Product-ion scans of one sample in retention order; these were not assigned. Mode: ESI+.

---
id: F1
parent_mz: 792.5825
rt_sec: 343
mz_values: [184.0502, 605.5467, 407.1773, 86.0588, 146.9548, 185.0527, 186.0547, 733.5115, 194.9806, 792.5811, 587.5482, 267.2532, 734.5071, 604.5255, 377.1607, 339.2747, 725.5585, 120.9367]
intensity_values: [100, 13, 11, 9, 8, 8, 8, 7, 7, 6, 5, 5, 5, 4, 4, 4, 4, 4]

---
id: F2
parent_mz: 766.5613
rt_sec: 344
mz_values: [184.0509, 766.5629, 185.0552, 762.5884, 763.5872, 124.9678, 200.1363, 626.5263, 361.2643, 115.0310, 312.2491, 149.1083, 580.5121, 754.8138, 314.6743, 339.2821, 569.0027, 274.0771]
intensity_values: [100, 20, 16, 16, 8, 7, 7, 6, 6, 6, 6, 5, 5, 5, 5, 5, 5, 5]

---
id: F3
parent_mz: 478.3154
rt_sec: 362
mz_values: [478.3129, 435.2542, 301.1674, 83.0207, 434.2474, 140.0436, 140.1142, 196.9902, 406.2076, 116.9735, 405.3626, 98.9868, 133.0756, 329.1837, 407.2018, 436.2610, 316.1820, 433.2724]
intensity_values: [100, 11, 11, 11, 10, 9, 9, 8, 8, 8, 8, 8, 8, 8, 7, 7, 7, 7]

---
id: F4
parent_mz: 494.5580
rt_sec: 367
mz_values: [494.5602, 270.2955, 184.0473, 400.0211, 417.0492, 134.0593, 428.1238, 323.3311, 177.0852, 254.2534, 281.1526, 431.3465, 133.0542, 143.0598, 320.7695, 200.8374, 258.2605, 413.7268]
intensity_values: [100, 9, 7, 7, 6, 6, 6, 5, 5, 5, 5, 5, 5, 5, 5, 4, 4, 4]

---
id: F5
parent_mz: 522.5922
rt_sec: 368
mz_values: [522.5909, 184.0504, 380.2673, 455.4516, 320.2141, 123.0154, 268.2857, 99.0441, 341.2995, 447.3087, 468.2511, 313.1808, 407.3864, 175.0590, 250.2309, 461.3380, 121.0669, 113.9692]
intensity_values: [100, 23, 12, 11, 10, 9, 9, 9, 9, 9, 9, 8, 8, 8, 8, 8, 7, 7]

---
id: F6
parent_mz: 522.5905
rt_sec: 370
mz_values: [522.5923, 517.3760, 195.1333, 140.1142, 299.2385, 327.1780, 520.3829, 254.2218, 435.8128, 340.2772, 319.1016, 325.2068, 341.2974, 447.2834, 289.0475, 335.2461, 509.3945, 397.2901]
intensity_values: [100, 8, 7, 7, 7, 7, 7, 6, 6, 6, 6, 6, 6, 6, 6, 6, 6, 6]

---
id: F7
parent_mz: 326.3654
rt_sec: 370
mz_values: [326.3650, 186.1978, 187.2014, 184.1824, 213.1821, 188.2062, 286.2968, 175.9783, 123.9678, 188.0582, 270.2496, 180.1703, 160.1008, 300.2229, 90.9006, 175.1195, 251.0524, 320.1537]
intensity_values: [100, 76, 14, 8, 5, 5, 5, 4, 4, 4, 4, 4, 4, 3, 3, 3, 3, 3]

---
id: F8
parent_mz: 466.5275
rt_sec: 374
mz_values: [466.5279, 447.1698, 239.1329, 89.0203, 133.0574, 90.0268, 85.0627, 270.3027, 142.0012, 243.2733, 277.0211, 294.2892, 126.9142, 447.2251, 215.1189, 283.1575, 391.8096, 405.1750]
intensity_values: [100, 8, 5, 5, 5, 5, 5, 5, 5, 5, 4, 4, 4, 4, 4, 4, 4, 4]

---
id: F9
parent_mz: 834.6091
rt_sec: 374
mz_values: [184.0498, 575.4979, 834.6093, 133.0574, 576.4940, 361.2560, 185.0516, 832.5798, 649.5200, 89.0224, 203.1631, 149.0988, 243.1369, 498.3109, 766.5698, 619.3142, 650.5114, 124.9689]
intensity_values: [100, 20, 14, 12, 10, 9, 9, 9, 8, 8, 7, 7, 7, 7, 7, 7, 6, 6]

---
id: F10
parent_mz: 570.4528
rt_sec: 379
mz_values: [133.0564, 371.2184, 177.0885, 89.0220, 178.0892, 372.2231, 265.1425, 283.1599, 327.1864, 137.0314, 195.0998, 269.0741, 120.9924, 69.8956, 134.0629, 256.1144, 213.0513, 239.1397]
intensity_values: [100, 50, 34, 31, 18, 13, 11, 10, 9, 8, 7, 7, 7, 7, 6, 6, 6, 6]

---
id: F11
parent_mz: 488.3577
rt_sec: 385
mz_values: [488.3557, 305.1389, 237.9687, 182.0727, 89.0200, 376.4468, 211.0769, 416.2455, 132.0706, 387.8996, 485.2701, 264.1660, 254.2598, 210.0902, 443.0722, 486.1172, 364.0836, 178.1344]
intensity_values: [100, 17, 17, 16, 16, 16, 15, 15, 14, 14, 14, 13, 13, 13, 12, 12, 12, 11]

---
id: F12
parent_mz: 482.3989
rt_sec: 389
mz_values: [480.5432, 133.0554, 256.2460, 283.1579, 89.0219, 102.0533, 173.1100, 223.0208, 112.0773, 177.0853, 174.1187, 196.1013, 202.1103, 260.2421, 101.0253, 421.8171, 199.1029, 367.2241]
intensity_values: [100, 22, 21, 18, 17, 13, 10, 10, 10, 9, 9, 9, 8, 8, 8, 8, 8, 8]

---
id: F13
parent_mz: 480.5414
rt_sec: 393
mz_values: [480.5419, 174.1238, 270.3020, 256.2754, 372.7648, 223.0563, 392.6874, 250.1272, 224.1414, 440.1481, 117.0553, 317.7005, 477.5197, 214.2256, 242.2571, 228.2164, 339.2819, 436.3028]
intensity_values: [100, 11, 10, 9, 8, 8, 8, 8, 7, 7, 7, 7, 7, 7, 7, 6, 6, 6]

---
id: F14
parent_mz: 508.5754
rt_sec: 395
mz_values: [508.5764, 256.2870, 493.5612, 247.0870, 468.2220, 208.1271, 196.0792, 256.2424, 398.2227, 194.1103, 506.0942, 183.0779, 220.9516, 290.1341, 312.3187, 242.2668, 349.3442, 383.9872]
intensity_values: [100, 7, 7, 7, 6, 6, 6, 6, 6, 6, 6, 5, 5, 5, 5, 5, 5, 5]

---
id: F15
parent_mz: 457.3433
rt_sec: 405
mz_values: [457.3419, 113.0246, 93.0310, 135.8636, 189.0660, 249.1821, 181.8425, 190.1419, 115.0547, 184.0476, 454.4854, 297.3199, 197.0660, 269.2151, 181.0283, 177.1384, 202.0992, 311.2530]
intensity_values: [100, 14, 13, 12, 12, 11, 11, 11, 11, 11, 11, 10, 10, 10, 10, 10, 10, 10]

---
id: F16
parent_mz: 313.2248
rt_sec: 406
mz_values: [99.0105, 127.0106, 294.1742, 100.0185, 146.0242, 256.0940, 149.0333, 193.1391, 244.1859, 271.1561, 150.0399, 214.0804, 296.2818, 159.1966, 254.1208, 189.0576, 197.0407, 212.0779]
intensity_values: [100, 32, 20, 15, 15, 14, 13, 12, 12, 12, 12, 11, 10, 9, 9, 9, 8, 8]

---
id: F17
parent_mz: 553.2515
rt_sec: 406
mz_values: [553.2522, 419.1732, 550.6219, 551.6219, 270.2990, 471.3571, 311.2798, 111.0440, 471.4883, 124.0543, 108.0594, 219.0336, 237.0529, 403.1768, 198.9767, 135.0396, 328.1897, 135.0905]
intensity_values: [100, 55, 53, 22, 18, 16, 15, 11, 11, 11, 11, 11, 11, 10, 10, 10, 10, 10]

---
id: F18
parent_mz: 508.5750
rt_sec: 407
mz_values: [508.5750, 506.5554, 452.4828, 132.8488, 256.2412, 137.0736, 386.6832, 492.5500, 271.2967, 220.1293, 505.5136, 215.9577, 224.0849, 499.3497, 133.0436, 441.9936, 116.0742, 257.2873]
intensity_values: [100, 6, 5, 4, 4, 4, 4, 4, 4, 4, 4, 4, 3, 3, 3, 3, 3, 3]

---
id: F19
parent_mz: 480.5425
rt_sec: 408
mz_values: [480.5418, 256.2547, 478.2085, 228.2068, 91.0154, 242.2658, 367.1705, 240.7679, 271.2999, 462.4940, 474.7694, 92.0208, 295.0894, 80.8872, 214.2343, 243.2638, 372.1164, 477.2012]
intensity_values: [100, 10, 7, 5, 5, 4, 4, 4, 3, 3, 3, 3, 3, 3, 3, 3, 3, 3]

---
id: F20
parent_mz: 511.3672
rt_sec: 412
mz_values: [508.5739, 509.5773, 202.1027, 248.1113, 266.1238, 220.1150, 175.0873, 249.1176, 257.2516, 285.3347, 147.0940, 230.1247, 133.0527, 195.1360, 203.0995, 150.0591, 174.1053, 176.0995]
intensity_values: [100, 76, 40, 31, 30, 20, 17, 13, 10, 9, 9, 9, 8, 8, 8, 7, 7, 7]

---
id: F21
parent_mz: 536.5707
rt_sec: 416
mz_values: [536.5716, 282.2671, 284.2776, 283.2684, 281.2803, 285.2820, 299.2917, 534.5826, 310.3553, 149.0477, 264.2474, 115.1569, 177.0800, 285.3215, 240.1267, 284.3351, 284.2480, 492.5408]
intensity_values: [100, 43, 24, 16, 9, 8, 8, 7, 7, 7, 7, 6, 6, 6, 6, 6, 6, 6]

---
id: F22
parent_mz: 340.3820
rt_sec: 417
mz_values: [340.3830, 314.1316, 240.0927, 282.2604, 296.1527, 105.0032, 215.0791, 163.0477, 325.2069, 107.0282, 256.2356, 325.3181, 232.9868, 156.0159]
intensity_values: [100, 12, 10, 10, 9, 9, 8, 8, 7, 7, 7, 6, 6, 4]

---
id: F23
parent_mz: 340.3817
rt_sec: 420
mz_values: [340.3831, 324.3143, 114.0607, 249.9924, 294.1095, 121.9658, 214.0775, 239.1544, 215.0713, 296.1348, 282.2607, 338.3259, 306.2993, 203.1463, 281.2863, 337.8470, 162.1074, 286.3302]
intensity_values: [100, 16, 12, 11, 11, 10, 10, 9, 9, 9, 9, 8, 8, 7, 6, 6, 4, 4]

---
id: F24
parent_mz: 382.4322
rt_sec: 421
mz_values: [382.4305, 107.0510, 164.1212, 214.2383, 111.0482, 294.3040, 380.3264, 103.0785, 296.1555, 241.1788, 242.2235, 343.1591, 324.3083, 315.1937, 66.0669, 342.1986, 336.1611, 324.0935]
intensity_values: [100, 12, 10, 10, 10, 9, 9, 9, 8, 7, 7, 7, 7, 7, 6, 6, 6, 6]

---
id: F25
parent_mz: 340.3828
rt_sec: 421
mz_values: [340.3846, 324.3153, 177.1120, 199.0498, 338.3312, 222.1046, 213.1013, 113.0542, 296.1421, 337.7084, 108.0347, 142.0701, 237.8312, 234.7477, 325.3112, 338.1542, 296.2787, 216.0603]
intensity_values: [100, 12, 12, 10, 10, 9, 9, 7, 7, 7, 7, 7, 7, 7, 6, 6, 6, 5]

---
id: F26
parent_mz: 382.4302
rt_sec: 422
mz_values: [382.4290, 158.1615, 109.0675, 214.2380, 159.0686, 97.0653, 186.9449, 91.0201, 294.3038, 380.3647, 197.8341, 242.2666, 305.2319, 322.2348, 249.9231, 304.8604, 337.9456, 284.3185]
intensity_values: [100, 20, 19, 14, 14, 11, 11, 10, 10, 10, 9, 9, 9, 9, 8, 8, 6, 6]

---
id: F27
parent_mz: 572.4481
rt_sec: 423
mz_values: [270.2634, 572.4494, 251.0760, 181.0260, 269.0854, 279.1743, 329.1603, 205.0685, 271.2675, 223.0747, 252.0789, 253.1645, 331.2002, 277.1602, 207.1499, 189.0745, 242.1490, 71.0126]
intensity_values: [100, 80, 56, 35, 22, 19, 18, 17, 17, 16, 14, 14, 13, 13, 13, 12, 12, 12]

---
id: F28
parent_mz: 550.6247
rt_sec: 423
mz_values: [550.6259, 185.0572, 205.0618, 548.6093, 489.3168, 534.5549, 267.0706, 295.2800, 437.2140, 110.0675, 301.0402, 173.0577, 275.1152, 104.9748, 161.0660, 190.0321, 434.6686, 133.0345]
intensity_values: [100, 31, 13, 13, 12, 12, 12, 11, 11, 11, 10, 10, 10, 10, 10, 9, 9, 9]

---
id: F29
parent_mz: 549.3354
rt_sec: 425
mz_values: [549.3361, 225.0564, 489.3105, 161.0330, 179.0452, 207.0421, 437.2035, 490.3133, 185.0583, 378.1963, 189.0311, 438.2066, 439.2228, 167.0444, 81.0340, 227.0680, 226.0604, 433.2430]
intensity_values: [100, 42, 35, 22, 22, 21, 16, 15, 15, 12, 12, 12, 12, 12, 11, 11, 11, 10]

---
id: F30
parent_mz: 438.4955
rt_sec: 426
mz_values: [438.4956, 214.2280, 175.0591, 237.0895, 97.0672, 228.2529, 242.2665, 279.0299, 287.1412, 422.4622, 342.0142, 234.1993, 435.3028, 282.1403, 239.1296, 247.9343, 306.2329, 244.2417]
intensity_values: [100, 6, 6, 6, 6, 6, 6, 6, 6, 5, 5, 5, 5, 5, 5, 4, 4, 4]

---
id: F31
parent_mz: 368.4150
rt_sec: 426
mz_values: [368.4155, 153.0406, 107.0488, 324.3130, 121.0801, 213.0940, 95.0482, 278.1207, 86.0561, 126.0957, 320.1468, 160.8112, 215.1605, 200.1817, 125.0350, 219.1924, 271.1494, 285.0966]
intensity_values: [100, 15, 13, 11, 10, 10, 10, 9, 9, 9, 8, 8, 8, 8, 8, 7, 7, 7]

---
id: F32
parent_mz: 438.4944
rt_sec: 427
mz_values: [438.4977, 214.2258, 340.2190, 215.2339, 393.2001, 429.7588, 86.0598, 186.2008, 242.2697, 391.6760, 231.8747, 196.1069, 184.0448, 272.3096, 158.1247, 177.0113, 94.0426, 270.3041]
intensity_values: [100, 8, 5, 5, 5, 5, 5, 5, 4, 4, 4, 4, 4, 4, 3, 3, 3, 3]

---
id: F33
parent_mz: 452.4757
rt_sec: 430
mz_values: [452.4758, 200.1789, 228.2189, 201.1807, 123.8330, 168.1110, 117.0576, 88.0378, 312.3517, 200.2211, 209.9177, 91.0202, 284.2751, 440.1987, 239.1267, 142.0937, 310.2996, 244.1829]
intensity_values: [100, 13, 9, 6, 5, 5, 5, 5, 5, 5, 4, 4, 4, 4, 4, 4, 4, 4]

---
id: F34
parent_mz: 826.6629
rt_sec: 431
mz_values: [184.0498, 166.0715, 771.4926, 647.4949, 185.0546, 823.6389, 86.0587, 772.4965, 124.0571, 165.0914, 167.0700, 309.2670, 645.5025, 625.5126, 146.9563, 648.5034, 763.5532, 116.0399]
intensity_values: [100, 18, 10, 10, 8, 7, 6, 6, 4, 4, 4, 4, 4, 4, 4, 4, 3, 3]

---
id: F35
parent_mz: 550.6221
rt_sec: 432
mz_values: [550.6246, 183.0444, 548.5718, 298.3373, 276.1102, 86.0690, 524.5822, 270.2565, 310.3065, 209.8313, 253.2341, 137.0341, 189.0633, 158.9107, 548.6075, 314.7489, 252.2512, 145.0718]
intensity_values: [100, 20, 19, 19, 18, 17, 17, 16, 16, 16, 15, 15, 14, 14, 14, 14, 14, 13]

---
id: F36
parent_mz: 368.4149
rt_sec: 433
mz_values: [368.4123, 324.3134, 353.3871, 133.0781, 325.3184, 286.9932, 306.1252, 335.7746, 166.1523, 136.0582, 307.1766, 144.1110, 316.0835, 202.0708, 314.2553, 256.2486, 296.1484, 112.9886]
intensity_values: [100, 16, 12, 12, 10, 10, 10, 10, 9, 9, 8, 8, 8, 8, 8, 7, 7, 7]

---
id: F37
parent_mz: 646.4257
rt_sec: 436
mz_values: [643.2899, 644.2931, 646.4294, 223.0775, 586.4045, 534.3011, 253.0559, 535.3120, 474.2735, 644.4071, 435.4566, 590.4063]
intensity_values: [100, 72, 14, 9, 7, 6, 4, 4, 4, 4, 3, 3]

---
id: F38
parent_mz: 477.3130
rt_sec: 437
mz_values: [477.3125, 365.1837, 153.0273, 125.0301, 79.0148, 171.0392, 154.0328, 305.1598, 155.0372, 221.9801, 242.2730, 127.0389, 256.2494, 472.9700, 270.3038, 286.7173, 192.0052, 347.1598]
intensity_values: [100, 82, 60, 52, 44, 43, 35, 27, 26, 25, 25, 24, 24, 23, 23, 22, 21, 21]

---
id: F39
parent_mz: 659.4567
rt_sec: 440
mz_values: [495.2595, 551.3226, 607.3864, 439.1974, 383.1292, 552.3237, 225.0592, 292.1349, 608.3882, 599.4255, 496.2637, 188.0773, 251.0705, 243.0717, 353.1923, 598.3964, 547.3286, 487.3088]
intensity_values: [100, 90, 36, 30, 10, 7, 7, 6, 6, 6, 5, 5, 4, 4, 4, 4, 4, 4]

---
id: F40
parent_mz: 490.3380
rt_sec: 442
mz_values: [361.1821, 305.1162, 417.2468, 362.1851, 249.0507, 306.1225, 418.2504, 473.3139, 363.1884, 474.3156, 305.1615]
intensity_values: [100, 36, 26, 20, 12, 10, 10, 7, 4, 3, 3]

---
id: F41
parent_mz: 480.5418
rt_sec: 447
mz_values: [480.5410, 222.0913, 194.0952, 148.0835, 240.1051, 176.0822, 149.0689, 158.0733, 166.0985, 167.0806, 212.1058, 240.1326, 150.0665, 111.0081, 256.2422, 204.0806, 125.0301, 134.0695]
intensity_values: [100, 51, 28, 21, 21, 19, 14, 12, 10, 10, 9, 9, 8, 7, 6, 6, 6, 6]

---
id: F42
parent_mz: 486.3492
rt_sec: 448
mz_values: [486.3499, 374.2159, 262.0888, 361.1818, 375.2277, 265.0491, 374.2686, 263.0913, 377.1789, 321.1235, 185.0521, 93.0327, 159.0911, 483.5640, 189.0083, 271.2737, 177.0826, 205.8042]
intensity_values: [100, 44, 23, 23, 22, 21, 17, 17, 16, 12, 11, 11, 11, 11, 11, 10, 10, 9]

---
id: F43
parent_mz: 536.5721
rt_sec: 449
mz_values: [536.5721, 264.2536, 284.2782, 282.2643, 252.2491, 265.2574, 270.3040, 283.2693, 534.5558, 285.2932, 344.9623, 237.1113, 153.1442, 259.2619, 445.0883, 121.0694, 300.2890, 256.2457]
intensity_values: [100, 77, 30, 26, 13, 11, 9, 8, 7, 7, 6, 6, 6, 6, 6, 5, 5, 5]

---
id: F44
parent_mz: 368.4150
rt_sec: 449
mz_values: [368.4130, 352.3448, 177.1437, 110.0593, 136.0908, 105.0462, 161.0914, 161.1077, 317.8358, 159.0864, 262.1445, 269.1010, 321.3115, 352.1627, 353.3575, 260.2167, 322.3029, 123.0840]
intensity_values: [100, 14, 7, 6, 6, 6, 6, 6, 5, 5, 5, 5, 5, 5, 5, 5, 5, 4]

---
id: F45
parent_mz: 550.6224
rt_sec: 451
mz_values: [550.6227, 548.6006, 270.2960, 250.2283, 133.0576, 162.0847, 299.2987, 263.2368, 209.0919, 235.1194, 504.4230, 225.1013, 266.1122, 282.2943, 253.0888, 139.0503, 285.0131, 97.0654]
intensity_values: [100, 15, 14, 10, 10, 9, 9, 9, 8, 8, 8, 8, 8, 8, 8, 8, 8, 7]

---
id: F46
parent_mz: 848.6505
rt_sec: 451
mz_values: [184.0499, 185.0523, 786.5442, 782.5593, 783.5729, 785.5422, 146.9523, 846.6377, 848.6450, 794.6047, 846.7183, 788.4979, 731.5054, 791.5742, 522.5917, 790.5764, 789.5666, 789.6233]
intensity_values: [100, 17, 13, 11, 11, 10, 10, 9, 9, 9, 8, 8, 7, 7, 7, 7, 6, 6]

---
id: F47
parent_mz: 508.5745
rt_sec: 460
mz_values: [508.5733, 256.2933, 270.3003, 284.2808, 181.0604, 345.1321, 324.0147, 226.1956, 256.2106, 256.2529, 492.5453, 253.2501, 133.0346, 506.8144, 368.3835, 204.1195, 506.5538, 271.3003]
intensity_values: [100, 12, 10, 9, 7, 6, 6, 6, 6, 6, 6, 6, 6, 6, 5, 5, 5, 5]

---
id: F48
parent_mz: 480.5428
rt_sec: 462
mz_values: [480.5402, 89.0219, 478.5084, 257.2581, 309.1724, 228.2497, 94.8832, 254.0792, 100.0144, 210.1998, 101.0252, 238.2356, 299.1285, 85.0645, 303.2999, 436.4604, 150.9764, 390.7907]
intensity_values: [100, 14, 13, 11, 11, 11, 10, 10, 10, 10, 9, 9, 9, 9, 9, 9, 9, 9]

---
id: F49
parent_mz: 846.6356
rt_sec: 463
mz_values: [184.0499, 846.6271, 786.5897, 844.6305, 780.5383, 782.5499, 788.6019, 146.9535, 219.1530, 789.5674, 661.5528, 637.5473, 789.6028, 462.3376, 729.5238, 784.5370, 842.5982, 785.5377]
intensity_values: [100, 17, 15, 12, 8, 6, 6, 6, 5, 5, 5, 5, 5, 5, 4, 4, 4, 4]

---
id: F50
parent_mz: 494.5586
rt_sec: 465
mz_values: [494.5573, 112.0855, 140.0420, 142.9384, 215.1489, 257.0603, 85.0699, 261.1630, 451.0076, 491.4951, 226.0323, 242.2668, 228.0004, 489.2061, 326.1287, 279.1026, 184.0528, 259.0276]
intensity_values: [100, 13, 13, 12, 12, 12, 11, 11, 10, 10, 10, 10, 10, 9, 9, 9, 9, 9]

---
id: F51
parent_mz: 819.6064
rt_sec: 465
mz_values: [184.0497, 817.5897, 816.5884, 185.0557, 819.6039, 757.5061, 754.5344, 761.5575, 146.9520, 758.5170, 761.5923, 815.6394, 480.5563, 159.1461, 809.5676, 808.5697, 613.5632, 502.3640]
intensity_values: [100, 35, 34, 17, 15, 11, 7, 6, 5, 5, 5, 5, 5, 5, 5, 4, 4, 4]

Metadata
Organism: Homo sapiens
Mass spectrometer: maXis
Preparation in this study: Sputum thawed, extracted with ethyl acetate/methanol or ethanol, diluted in methanol with ampicillin standard; UPLC Kinetex C18 column, 0.1% formic acid water/acetonitrile gradient, Bruker maXis impact qTOF.
Method: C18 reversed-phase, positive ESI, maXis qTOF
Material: mouth rinse
Data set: Cross Sectional CF Sputum Samples
Tags: cystic fibrosis, sputum
